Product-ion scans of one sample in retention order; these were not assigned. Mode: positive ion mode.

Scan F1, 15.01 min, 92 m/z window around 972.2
226.9480;100,536.7859;73,
555.7574;58,567.6815;67,
633.6683;88,637.6978;66,
660.7745;94,668.6781;63,
679.4196;68,681.6305;73,
718.8986;75,732.6721;85,
751.5622;77,752.6979;62,
763.5637;58,770.4908;58,
789.6314;59,816.9018;60,
841.4481;91,869.6202;62,
875.6013;72,1187.4098;60

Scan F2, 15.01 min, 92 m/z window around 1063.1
158.9594;77,226.9485;67,
746.5898;88,760.9600;66,
763.5706;67,770.6160;82,
784.5117;67,794.6892;68,
807.4318;68,817.6747;61,
826.5006;100,830.5516;77,
831.5617;69,839.3860;62,
845.5697;62,867.5404;79,
871.7087;63,915.4327;89,
917.6904;65,923.4010;73,
935.7488;65,942.3397;74

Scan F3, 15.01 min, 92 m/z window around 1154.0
216.9180;57,727.6326;60,
744.7874;81,766.4342;90,
776.5312;62,787.6661;56,
789.6416;63,792.5742;77,
830.5747;57,832.5197;93,
839.6667;58,841.3727;58,
845.3411;58,863.4852;58,
886.4008;56,932.3001;68,
942.6588;69,956.4333;100,
968.3435;77,1020.4156;56,
1023.7043;64,1067.6600;73

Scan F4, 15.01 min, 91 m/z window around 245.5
149.0199;50,181.0220;18,
182.9575;40,205.0836;32,
207.0283;22,213.1811;18,
214.9134;18,217.1038;37,
223.0595;58,223.9843;39,
227.1992;25,239.0871;22,
243.1301;19,255.2274;17,
269.9556;100,271.9524;90,
273.9500;18,277.2099;14,
279.1554;38,281.0494;28,
281.1680;24,281.2444;20

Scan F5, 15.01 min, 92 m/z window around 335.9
279.2306;16,281.0475;100,
282.0506;25,283.0437;17,
297.0782;62,297.2375;30,
298.0794;19,299.0656;21,
301.1383;62,319.2204;56,
320.2371;19,321.2359;39,
329.2478;27,335.2137;24,
337.2319;63,351.2103;17,
353.2234;13,355.2426;18,
356.2863;19,361.2388;17,
369.2372;23,374.2988;13

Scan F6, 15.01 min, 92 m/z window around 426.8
208.9498;63,210.9473;38,
318.9175;35,320.9170;66,
322.9136;25,385.2307;18,
387.2486;29,392.3102;23,
393.2931;21,394.3241;63,
399.3409;24,401.2274;57,
406.3289;23,419.2427;34,
421.3251;21,428.8881;54,
429.0885;19,430.8851;100,
431.3911;18,432.8838;99,
434.8773;21,436.3410;25

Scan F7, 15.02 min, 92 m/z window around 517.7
220.9371;65,278.8885;67,
281.0470;69,288.9200;98,
299.0620;73,415.0288;64,
423.7025;63,442.8223;74,
451.7765;67,470.7576;89,
479.2665;59,482.2769;71,
503.1014;84,503.1770;73,
506.7373;58,517.3596;59,
520.3241;68,523.2618;59,
541.1230;100,559.2841;79,
560.2797;59,561.4104;63

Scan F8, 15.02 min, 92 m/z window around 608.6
288.9185;92,355.0688;94,
356.0707;51,418.8809;57,
436.6524;45,456.8134;44,
491.7474;64,494.7189;66,
505.7306;41,513.7762;46,
526.6913;49,530.7681;53,
536.7561;46,551.7072;52,
555.7072;54,557.1505;46,
575.2689;47,600.6778;52,
603.3066;85,609.3271;45,
625.1191;49,647.3356;100

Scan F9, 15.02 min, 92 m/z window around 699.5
226.9453;59,281.0545;68,
288.9229;76,350.8987;74,
429.0854;100,462.7170;53,
464.7835;58,508.6829;61,
551.7812;53,556.7200;58,
559.6472;53,593.7040;71,
595.0377;55,598.6711;58,
606.7181;55,614.9879;64,
643.0402;54,677.4460;70,
679.4349;50,679.4619;53,
689.1752;53,691.3625;50

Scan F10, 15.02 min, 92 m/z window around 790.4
226.9465;61,504.7881;57,
555.7238;90,581.8218;68,
596.7392;75,600.7029;69,
615.7489;63,621.9851;64,
627.6967;58,637.8461;58,
652.6685;98,680.8593;60,
681.6379;93,683.5066;100,
689.9901;64,695.5637;87,
719.9771;68,723.5123;62,
724.6245;96,747.4374;63,
751.4943;63,752.4782;63

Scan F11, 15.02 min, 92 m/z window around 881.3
508.7167;78,557.0720;62,
571.7790;69,593.7803;67,
645.7017;66,663.5324;60,
674.6940;68,676.6799;68,
680.6769;60,690.6334;76,
694.6028;69,696.7123;61,
704.5913;100,733.7457;63,
741.5937;71,750.6917;95,
751.2549;79,762.5175;60,
776.6460;65,820.8796;75,
829.1591;67,869.5739;60

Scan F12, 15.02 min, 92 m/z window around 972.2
584.7555;50,620.6619;42,
622.7839;42,631.5766;47,
644.7849;66,649.7226;43,
666.5909;67,719.6221;40,
728.4258;40,745.5277;46,
758.6521;46,771.4669;47,
775.5743;47,780.8054;47,
781.4831;42,784.5877;42,
796.5338;100,801.6079;40,
810.6993;48,848.8452;49,
903.6912;45,914.4697;56

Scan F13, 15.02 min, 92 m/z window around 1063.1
226.9432;76,660.6614;84,
725.6666;63,726.6038;59,
757.6274;68,774.4539;76,
790.6613;100,811.4972;62,
825.4630;63,830.5649;71,
830.7107;71,835.5223;67,
868.4954;81,868.5885;65,
874.6398;61,892.4185;82,
897.4832;66,901.4427;82,
926.8271;62,966.5964;77,
970.9063;64,1086.5330;81

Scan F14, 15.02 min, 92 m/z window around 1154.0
226.9471;65,418.8757;45,
744.4763;70,744.6630;54,
755.6900;49,794.5162;50,
800.5109;56,820.6021;48,
826.7405;80,827.6413;57,
830.8281;48,835.6319;51,
837.8011;77,843.6078;58,
846.6535;100,856.4851;65,
872.4482;46,872.8776;52,
883.4642;59,892.5213;53,
923.9029;54,924.5839;47

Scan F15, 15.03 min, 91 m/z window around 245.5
149.0207;39,181.0237;16,
182.9583;40,205.0831;23,
207.0291;19,213.1805;16,
214.9140;15,217.1040;32,
223.0606;52,223.9840;37,
227.1981;25,239.0877;22,
241.2167;13,255.2302;15,
267.1695;14,269.9557;100,
271.9540;74,273.9522;20,
279.1564;55,281.0484;27,
281.1712;26,281.2442;25

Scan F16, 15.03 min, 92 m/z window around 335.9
279.2305;17,281.0475;100,
282.0495;25,283.0479;15,
295.2208;18,297.0784;68,
297.2393;28,298.0812;18,
299.0703;21,301.1398;52,
319.2208;55,321.2370;36,
329.2472;29,332.3264;42,
335.2162;18,337.2313;65,
339.2431;13,351.2111;17,
355.2413;22,356.2897;19,
361.2383;16,369.2379;21

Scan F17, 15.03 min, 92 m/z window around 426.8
208.9503;66,210.9478;39,
318.9178;31,320.9149;61,
322.9113;34,387.2484;26,
392.3056;28,393.2530;26,
393.2977;29,394.3246;100,
401.2309;89,402.2369;27,
402.3530;28,406.3242;41,
419.2405;43,421.3259;27,
425.2112;25,428.8874;74,
430.8842;93,432.8806;76,
434.8755;33,436.3374;37

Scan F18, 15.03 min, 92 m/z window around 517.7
281.0438;50,288.9202;97,
319.2171;55,402.8495;58,
413.8036;56,414.8697;51,
418.8811;54,458.7869;62,
478.7547;47,481.2120;56,
485.2658;47,487.2350;53,
496.2675;53,503.1083;100,
503.1994;85,509.3747;46,
515.2769;47,531.2489;45,
541.1238;80,543.2094;48,
553.2617;79,559.2969;61

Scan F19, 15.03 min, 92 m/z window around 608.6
226.9511;50,288.9156;41,
355.0666;99,356.0693;43,
482.7855;46,516.7167;38,
527.7466;46,529.7515;43,
531.7096;38,534.7223;53,
549.2081;39,561.7570;41,
565.7086;34,567.0173;39,
574.3697;43,580.7283;43,
603.3088;59,609.2710;49,
615.1357;53,621.4120;38,
625.3365;54,647.3290;100

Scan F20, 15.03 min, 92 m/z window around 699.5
288.9174;100,350.8984;46,
429.0795;51,432.8372;74,
496.8549;45,520.8036;46,
573.9911;48,588.6297;48,
588.8331;48,590.7328;49,
602.6685;44,626.5488;44,
627.6654;50,640.6118;73,
642.7007;51,662.8131;46,
668.8522;57,677.4330;87,
679.4502;72,680.4813;52,
689.3242;44,737.5038;75

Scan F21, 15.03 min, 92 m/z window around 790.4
226.9515;23,288.9133;19,
480.8354;29,482.7516;24,
533.7250;29,558.7775;19,
585.6891;29,589.7508;23,
606.6458;20,629.7606;23,
636.6324;24,654.6113;23,
668.6707;24,676.6054;31,
711.5623;22,714.6083;20,
722.7189;32,725.9627;22,
732.5978;20,751.4725;100,
752.4780;20,779.4125;33

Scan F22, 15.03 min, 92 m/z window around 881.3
278.8885;41,288.9192;69,
594.6797;60,632.6503;56,
647.5734;51,656.6556;46,
688.6042;100,691.6805;47,
693.5718;53,694.5248;47,
705.7106;54,718.5106;48,
723.5034;48,744.4729;43,
747.5646;46,760.5220;56,
763.9768;56,779.7885;69,
814.5310;58,823.5057;45,
828.5794;58,887.5465;47

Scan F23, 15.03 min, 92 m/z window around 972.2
288.9209;61,610.5886;61,
622.7213;62,655.7365;64,
660.5787;64,667.6034;100,
715.6235;67,717.7075;59,
722.5480;59,739.6125;60,
765.4886;69,774.5970;62,
789.5593;74,802.6605;63,
804.5306;63,817.5045;91,
821.8658;63,839.4651;72,
850.9543;73,854.5222;73,
854.5981;65,959.6149;77

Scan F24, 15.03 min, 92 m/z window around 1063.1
216.9224;66,226.9517;71,
688.7565;66,691.5420;73,
694.5274;59,715.7689;60,
732.6206;60,741.5176;68,
762.4927;100,778.5106;62,
778.7574;62,797.6459;75,
799.8757;71,800.5471;59,
803.5699;71,804.4977;71,
831.5574;72,870.4340;74,
890.4043;67,905.6792;59,
906.4424;67,916.5014;59

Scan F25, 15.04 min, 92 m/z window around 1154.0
216.9230;60,226.9460;100,
674.8195;52,723.6694;63,
742.6130;58,758.6003;55,
779.6037;72,811.4157;64,
818.5200;57,820.5583;90,
826.6765;48,831.4420;51,
832.4304;52,832.9043;52,
866.5986;53,877.4670;59,
891.4628;93,898.8201;50,
957.6778;90,988.8695;63,
990.4512;49,1003.6215;53

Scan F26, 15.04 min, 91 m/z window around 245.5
149.0199;54,181.0224;21,
182.9587;46,205.0837;37,
207.0306;23,215.1215;22,
217.1030;51,223.0609;64,
223.9860;35,227.2004;31,
239.0849;32,241.2132;19,
255.2275;20,269.9557;96,
271.1833;27,271.9531;100,
273.1630;25,273.9484;18,
279.1562;66,281.0475;30,
281.1654;19,281.2424;25

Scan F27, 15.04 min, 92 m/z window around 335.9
279.2265;22,281.0480;100,
282.0486;28,283.0470;17,
297.0796;76,297.2402;36,
298.0807;20,299.0625;28,
301.1368;65,313.9003;18,
319.2222;75,321.2350;48,
329.2481;36,332.3277;55,
335.2129;32,337.2311;73,
351.2116;21,355.2418;20,
356.2855;22,361.2332;21,
369.2431;23,374.2954;18

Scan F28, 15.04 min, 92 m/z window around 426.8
208.9483;59,210.9482;39,
318.9176;49,320.9178;60,
322.9167;31,338.3393;34,
383.2137;44,385.2359;32,
393.2542;35,394.3268;79,
395.3578;39,399.2093;35,
401.2295;90,402.3568;100,
419.2388;63,421.3203;34,
428.8885;68,429.0807;35,
430.8853;92,432.8801;80,
434.8775;46,436.3409;44

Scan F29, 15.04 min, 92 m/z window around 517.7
281.0493;72,288.9204;100,
350.8842;45,356.8986;44,
407.1513;53,412.8535;46,
415.0252;46,417.0342;49,
449.1159;54,454.8257;52,
457.0716;55,480.8229;45,
487.2340;47,497.1815;64,
503.1005;80,508.3812;97,
533.3590;44,536.1754;49,
541.1191;74,543.0984;44,
543.1294;55,553.2686;55

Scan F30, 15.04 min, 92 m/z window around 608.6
226.9494;58,288.9261;53,
355.0696;100,442.7431;55,
452.7081;51,459.1216;52,
491.7845;53,496.7382;78,
502.7580;52,504.8023;50,
512.6993;59,513.7998;50,
535.0753;56,575.2734;51,
588.7305;54,603.2958;71,
609.2722;79,612.3315;50,
615.1316;50,619.2921;52,
623.2934;65,647.3343;72

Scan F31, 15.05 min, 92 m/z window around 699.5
288.9149;46,350.8826;49,
429.0929;61,480.8016;67,
486.8175;45,525.7700;50,
557.6523;40,574.7380;41,
583.6993;53,594.7602;41,
607.6248;50,608.7365;42,
619.6721;42,629.7568;38,
635.7213;38,643.5694;39,
647.5424;45,661.0524;39,
679.4495;86,680.9206;40,
689.4160;40,691.3715;100

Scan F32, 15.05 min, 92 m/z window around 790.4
226.9471;37,288.9210;60,
577.8126;44,600.7897;34,
618.6464;40,626.6627;34,
632.6147;38,632.7286;38,
653.6735;39,675.7304;36,
680.8992;36,685.7629;36,
691.8371;40,701.0395;36,
708.9148;40,724.8238;37,
733.6317;41,747.6218;37,
751.4669;100,752.4795;38,
758.9887;31,779.3870;34

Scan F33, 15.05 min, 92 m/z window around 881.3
552.6508;63,586.7553;73,
609.6246;66,619.7141;63,
644.5656;68,656.5657;77,
664.5942;69,675.6975;65,
677.6191;61,685.5515;70,
696.6883;66,697.6506;71,
700.5921;71,712.5727;89,
736.5877;100,738.6022;68,
758.6077;74,774.6089;89,
807.9166;76,819.0861;67,
898.5483;60,921.9894;61

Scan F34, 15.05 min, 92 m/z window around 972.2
601.5989;55,679.4647;53,
713.6415;60,722.7050;100,
729.5178;49,735.6396;46,
740.6456;61,742.5042;46,
743.5619;55,756.3793;56,
756.5416;74,772.6415;47,
775.6913;50,790.4817;57,
796.5641;51,809.4003;48,
814.9094;51,816.4375;52,
816.6037;58,834.7877;46,
850.5933;59,888.4562;54

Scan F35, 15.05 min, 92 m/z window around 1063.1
226.9502;68,662.6808;58,
688.6455;71,690.5153;59,
728.5782;73,728.6172;81,
729.5197;61,733.5461;73,
754.4205;66,799.6449;59,
800.6897;59,815.4086;60,
816.4857;69,822.7739;60,
830.5241;61,861.4573;62,
874.9639;80,917.5258;100,
925.4809;64,932.6595;82,
941.7591;74,1045.7281;73

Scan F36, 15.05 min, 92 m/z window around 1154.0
216.9183;47,697.8898;43,
800.5822;43,804.5143;46,
821.5518;47,849.4387;100,
885.8774;54,886.7458;48,
887.4184;43,890.5568;54,
906.4205;60,910.6960;44,
911.4654;49,924.5692;58,
935.4816;44,951.5602;56,
962.3353;50,997.4639;43,
1004.4931;40,1004.6266;40,
1008.3001;75,1071.5034;59

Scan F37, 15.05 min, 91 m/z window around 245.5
149.0190;34,181.0219;16,
182.9579;42,205.0851;32,
207.0292;22,208.0316;17,
213.1807;20,214.9120;19,
217.1036;35,223.0603;56,
223.9840;41,227.1960;29,
239.0856;21,241.2118;17,
269.9539;100,271.9528;88,
273.9511;21,279.1575;50,
279.2289;18,281.0489;27,
281.2442;26,286.3078;18

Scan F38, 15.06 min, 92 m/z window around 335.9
279.2297;17,281.0473;100,
282.0481;28,283.0449;17,
297.0784;69,297.2390;31,
298.0770;20,299.0617;19,
301.1372;62,319.2208;68,
321.2366;44,326.3747;21,
329.2434;36,332.3282;33,
335.2160;29,337.2303;71,
351.2096;18,353.2216;17,
355.2403;22,356.2876;22,
361.2343;20,369.2366;21

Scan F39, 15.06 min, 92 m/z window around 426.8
208.9494;52,210.9454;40,
318.9141;35,320.9201;44,
341.0125;36,385.2293;40,
392.3087;38,393.2537;51,
394.3228;83,395.3599;34,
399.3403;40,401.2318;100,
402.2360;39,402.3525;73,
406.3281;39,419.2405;75,
425.2087;42,428.8851;54,
430.8801;98,432.8798;56,
434.8739;34,436.3435;64

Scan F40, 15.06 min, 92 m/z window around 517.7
281.0532;100,288.9189;90,
350.8911;52,378.8471;48,
385.1783;63,404.8171;54,
418.8869;54,429.0431;51,
438.8178;49,452.9552;52,
466.7372;49,477.3068;50,
478.3125;53,487.2282;56,
489.3400;64,491.2864;64,
504.7484;75,523.1428;50,
523.2126;68,531.3218;48,
541.1241;59,553.2564;58

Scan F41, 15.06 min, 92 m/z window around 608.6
288.9230;74,355.0635;91,
471.7658;34,481.7433;39,
499.7519;46,500.6801;53,
505.7704;55,508.7349;43,
522.7694;37,538.8157;50,
554.7588;34,569.3544;47,
575.2747;55,576.2684;47,
580.1669;34,582.7336;57,
603.3010;53,610.1734;34,
619.3893;44,633.1600;36,
633.3930;44,647.3292;100

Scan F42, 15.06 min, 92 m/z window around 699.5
288.9240;70,341.0128;42,
471.8359;42,476.8298;36,
496.8349;55,516.8381;42,
534.6671;55,556.6660;56,
567.6880;100,570.7649;38,
593.6682;47,595.9009;38,
599.7347;51,639.0132;40,
647.6404;67,658.8248;63,
665.0251;41,679.4387;87,
689.1500;55,691.3577;51,
692.3631;37,742.3908;38

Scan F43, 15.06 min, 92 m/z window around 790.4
288.9197;37,508.6683;34,
522.8015;28,541.7944;28,
554.6860;25,558.7489;38,
564.7416;29,580.6717;33,
590.7883;33,591.6952;26,
615.7350;30,628.7048;27,
653.5581;31,672.6905;28,
676.6246;32,690.6920;32,
701.5382;29,712.6959;33,
724.8119;26,751.4842;100,
752.4534;48,752.6465;30

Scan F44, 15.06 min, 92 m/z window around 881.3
226.9486;68,607.6832;61,
608.9544;68,616.6967;61,
626.6859;62,642.6262;62,
650.6926;63,656.5667;88,
675.6313;64,679.6956;100,
684.6890;65,696.5346;87,
700.4904;62,702.5532;87,
704.6468;65,719.6677;88,
720.1519;59,753.1725;68,
755.6857;60,764.5858;61,
815.6486;70,921.9897;83

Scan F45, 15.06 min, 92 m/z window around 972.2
544.8290;87,632.7061;85,
634.6788;66,645.6099;100,
686.5901;73,699.6416;69,
710.5568;70,712.6022;75,
717.5895;100,729.4775;71,
734.6224;71,759.4912;77,
772.8732;83,778.5302;83,
784.6069;84,788.5042;94,
794.5395;84,809.5495;85,
817.3441;85,824.4944;86,
835.4628;86,856.8011;77

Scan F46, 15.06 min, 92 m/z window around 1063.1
226.9561;85,552.6884;60,
596.7617;56,636.6155;65,
734.9498;63,745.0115;56,
749.5598;91,762.9067;57,
774.5120;54,776.8177;57,
788.7388;58,800.5560;58,
804.6919;65,811.4747;66,
834.4643;100,847.4500;67,
868.5072;68,893.4041;54,
905.4160;54,916.9042;93,
925.6469;70,974.8349;56

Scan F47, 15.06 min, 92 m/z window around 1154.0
226.9480;100,288.9217;73,
546.7023;55,762.5454;58,
770.9614;58,819.4996;67,
851.5063;53,864.4601;57,
888.4451;62,894.4328;62,
895.3445;78,898.5115;55,
905.9993;71,908.4400;71,
924.5961;59,929.8132;71,
942.4512;64,949.4000;80,
992.4066;66,1003.7114;66,
1008.7788;74,1040.4932;76

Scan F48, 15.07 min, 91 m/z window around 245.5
149.0204;54,182.9586;42,
205.0832;40,207.0303;31,
214.9149;20,215.1205;20,
217.1037;44,223.0606;66,
223.9859;46,227.1976;33,
239.0876;33,255.2279;25,
269.9543;100,271.9523;92,
273.1628;25,273.9524;21,
277.2112;19,279.1587;51,
281.0478;37,281.2451;28,
284.3288;22,286.3062;21

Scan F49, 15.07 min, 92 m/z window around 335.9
279.2300;20,281.0473;100,
282.0490;24,283.0458;14,
297.0797;63,297.2381;31,
298.0793;17,299.0670;22,
301.1366;58,319.2219;55,
321.2367;43,326.3746;20,
329.2467;25,332.3279;20,
335.2132;24,337.2324;73,
339.2435;14,351.2116;18,
355.2416;17,356.2871;22,
361.2366;20,369.2388;23

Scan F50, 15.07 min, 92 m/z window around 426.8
208.9498;19,288.9172;16,
320.9130;18,385.2311;20,
387.2502;24,392.3066;21,
393.2581;41,394.3230;100,
395.3252;21,401.2293;42,
402.3535;21,406.3261;23,
419.2418;27,421.3229;15,
422.3329;16,425.2084;18,
428.8873;21,430.8831;33,
431.3922;18,432.8820;25,
436.3442;19,445.1170;23

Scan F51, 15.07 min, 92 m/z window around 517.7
281.0519;93,288.9223;100,
350.8938;79,368.8024;51,
408.7897;39,416.8251;44,
437.1169;60,438.8447;42,
484.7209;43,501.3710;42,
503.1082;44,504.1011;61,
510.7922;44,516.1307;51,
519.1368;44,533.3810;42,
537.2968;68,543.1000;39,
547.2116;41,547.3636;42,
559.2833;59,563.3579;53

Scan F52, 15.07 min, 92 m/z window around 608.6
288.9205;71,355.0728;76,
496.6472;34,514.7463;32,
516.8566;31,539.8807;38,
557.1096;31,561.6871;31,
567.2476;63,568.4470;31,
581.3204;31,588.8447;39,
590.9985;45,603.0463;35,
603.3113;67,605.1484;35,
605.3080;32,610.1695;38,
612.1817;35,633.1443;46,
647.3354;100,648.3403;33

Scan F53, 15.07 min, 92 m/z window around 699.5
216.9164;53,226.9467;55,
288.9184;85,506.6829;46,
512.7658;60,514.7250;65,
536.7526;43,570.6852;56,
585.6572;45,589.7359;45,
595.8290;45,620.6371;46,
630.6403;46,643.6776;42,
658.7998;47,665.0144;53,
691.1655;51,691.3647;67,
692.3580;48,735.3834;100,
737.4935;100,738.5058;81

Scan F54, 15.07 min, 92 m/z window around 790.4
288.9215;68,319.2172;37,
355.0623;38,503.1034;47,
545.7211;41,550.6995;31,
574.7108;29,588.8989;34,
618.5991;43,629.6621;78,
637.6083;31,640.6226;40,
645.5801;33,652.6449;35,
655.6700;29,681.6938;34,
692.6177;55,708.8359;32,
710.1471;37,728.5222;56,
751.4698;100,781.5264;53

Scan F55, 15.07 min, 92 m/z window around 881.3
288.9192;43,528.7194;41,
538.7669;37,583.6453;39,
597.6593;39,608.9580;44,
617.6790;40,622.6628;40,
623.5480;45,623.5912;60,
635.5974;40,649.7126;46,
671.6483;42,732.6741;38,
756.9817;50,760.4438;39,
761.5191;44,769.5272;100,
774.6940;61,783.4883;45,
822.9807;40,922.0295;91

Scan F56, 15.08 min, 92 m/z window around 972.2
226.9477;53,482.8344;51,
587.7067;50,661.0980;60,
664.7156;53,676.5663;60,
697.6633;51,717.6236;69,
758.5106;64,764.5312;50,
764.8497;100,777.6813;50,
814.5182;55,814.6505;52,
824.5732;52,839.5375;52,
841.4918;67,852.5417;87,
854.0513;60,877.9467;61,
914.5883;70,921.4411;63

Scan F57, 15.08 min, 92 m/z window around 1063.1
226.9530;64,662.7347;62,
671.6366;69,698.6614;63,
702.5683;71,707.6531;57,
726.1001;58,766.6995;74,
808.4404;61,813.4524;57,
822.5944;57,831.5707;100,
833.7084;77,876.9524;63,
879.8702;63,882.3986;79,
885.4675;60,897.7206;56,
909.4014;80,909.8440;89,
914.4247;65,926.6558;57

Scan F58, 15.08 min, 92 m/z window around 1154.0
158.9633;44,216.9180;43,
695.6023;100,722.6303;48,
760.5620;68,769.6880;43,
798.5823;85,809.5078;57,
813.6006;89,847.4339;58,
880.6348;53,885.5114;53,
916.5664;74,919.4279;68,
920.4531;88,943.4166;48,
945.4364;48,977.3707;84,
996.6184;42,1009.3212;43,
1018.4898;43,1035.5435;50

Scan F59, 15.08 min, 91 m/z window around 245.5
149.0201;59,181.0226;19,
182.9576;51,205.0823;36,
207.0306;27,208.0322;18,
214.9127;18,215.1217;24,
217.1037;47,223.0599;64,
223.9849;37,227.1982;36,
239.0852;30,255.2294;25,
269.9550;100,271.1851;19,
271.9524;99,273.1648;20,
273.9501;21,279.1547;64,
281.0484;32,281.2437;32

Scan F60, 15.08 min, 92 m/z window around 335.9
281.0473;100,282.0462;29,
283.0453;20,297.0786;81,
297.2398;30,298.0793;19,
299.0610;27,301.1364;70,
319.2202;71,320.2243;19,
321.2361;44,329.2465;35,
335.2135;24,336.3222;24,
337.2328;70,339.2476;22,
354.3324;20,355.2393;20,
356.2891;24,361.2371;25,
369.2348;25,372.3426;24

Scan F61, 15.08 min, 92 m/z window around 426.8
208.9503;8,385.2292;8,
387.2445;7,392.3086;7,
393.2553;16,393.3027;6,
394.3235;100,395.3280;23,
401.2261;15,406.3211;6,
410.2967;5,419.2406;8,
421.3212;6,422.3285;5,
428.8857;5,430.8872;13,
431.3910;14,432.8847;6,
434.8768;6,436.3408;9,
444.2983;5,445.1186;6

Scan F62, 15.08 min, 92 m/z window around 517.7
281.0471;94,288.9168;100,
350.8839;53,424.8333;57,
438.8584;73,444.8198;58,
458.7551;55,463.1951;61,
475.2294;64,480.2692;60,
491.2567;80,502.3800;62,
503.1172;62,504.1067;58,
505.0970;72,507.1453;58,
508.2833;85,515.3554;65,
523.1179;55,531.2485;68,
541.1202;75,543.1132;58

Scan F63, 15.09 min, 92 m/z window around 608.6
288.9203;89,304.8889;69,
355.0666;99,355.0828;73,
469.7647;80,494.7458;64,
520.0994;66,527.7565;88,
532.7631;97,534.7577;79,
595.9969;64,599.2059;90,
603.3005;80,603.3342;100,
605.4091;65,609.2349;91,
610.2790;78,611.1223;65,
620.8504;65,634.4482;69,
639.1694;93,647.3295;70

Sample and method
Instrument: TripleTOF 6600
